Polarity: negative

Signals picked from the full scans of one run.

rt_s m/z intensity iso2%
7 104.930 4.1e0 -
9 102.948 1.8e1 -
9 358.715 6.1e0 -
11 304.787 2.3e1 -
14 163.887 7.1e0 -
14 236.823 4.6e0 -
15 307.794 1.7e1 -
16 300.793 1.6e1 -
16 116.927 6.1e0 -
16 401.812 6.1e0 -
18 525.673 7.1e0 -
20 262.819 7.1e0 -
21 305.785 2.2e1 -
21 364.722 9.1e0 -
21 244.858 8.1e0 -
21 526.731 3.0e0 -
21 316.856 3.0e0 -
22 301.789 1.3e1 -
22 304.869 7.6e0 -
24 363.721 9.1e0 -
24 136.897 5.1e0 -
24 116.965 4.1e0 -
26 242.822 6.1e0 -
27 202.899 7.1e0 -
28 218.831 1.1e1 -
29 216.829 1.6e1 -
29 178.888 9.1e0 -
29 166.894 6.1e0 -
30 306.788 2.1e1 -
30 143.901 2.1e1 -
30 247.939 1.8e1 -
30 360.731 7.1e0 -
30 617.671 7.1e0 -
30 402.739 6.8e0 -
30 598.589 3.0e0 -
31 140.901 1.5e1 -
31 148.901 1.2e1 -
32 163.891 1.0e1 -
33 308.783 1.7e1 -
33 220.833 1.1e1 -
34 146.896 2.0e1 -
34 450.672 1.0e1 -
34 214.829 8.1e0 -
35 102.950 1.1e1 -
35 192.887 6.1e0 -
36 302.781 1.6e1 -
36 145.899 1.2e1 -
37 144.899 1.9e1 -
37 220.829 1.0e1 -
37 306.868 9.1e0 -
37 238.872 7.5e0 -
37 116.925 7.1e0 -
39 187.889 8.1e0 -
60 472.137 1.9e1 -
62 801.949 1.3e1 -
63 122.968 1.3e1 -
64 547.843 1.5e1 -
65 146.899 2.4e1 -
65 399.795 1.5e1 -
65 356.872 1.3e1 -
66 256.895 2.3e1 -
66 229.953 1.2e1 -
66 332.829 1.2e1 -
67 503.171 2.0e1 -
67 185.961 1.7e1 -
67 620.000 1.6e1 -
68 405.783 2.5e1 -
68 286.914 1.8e1 -
68 247.941 1.8e1 -
68 601.028 1.8e1 -
68 830.130 1.2e1 -
69 403.785 2.3e1 -
69 142.895 1.4e1 -
69 116.964 9.2e0 -
70 406.782 2.0e1 -
71 565.056 2.3e1 -
73 770.048 2.3e1 -
74 560.916 2.0e1 -
77 122.970 2.1e1 -
78 773.068 2.3e1 -
81 345.918 2.2e1 -
81 559.913 2.0e1 -
81 259.016 1.9e1 -
86 568.843 2.5e1 -
86 147.031 2.0e1 -
86 332.898 2.0e1 -
86 552.836 1.7e1 -
87 274.911 2.2e1 -
87 562.842 2.2e1 -
87 330.898 2.0e1 -
87 466.795 1.9e1 -
87 545.837 1.9e1 -
87 496.874 1.7e1 -
87 456.793 1.5e1 -
87 604.797 1.5e1 -
88 328.896 2.3e1 -
88 521.931 2.0e1 -
88 602.803 2.0e1 -
89 547.846 2.0e1 -
89 301.980 1.5e1 -
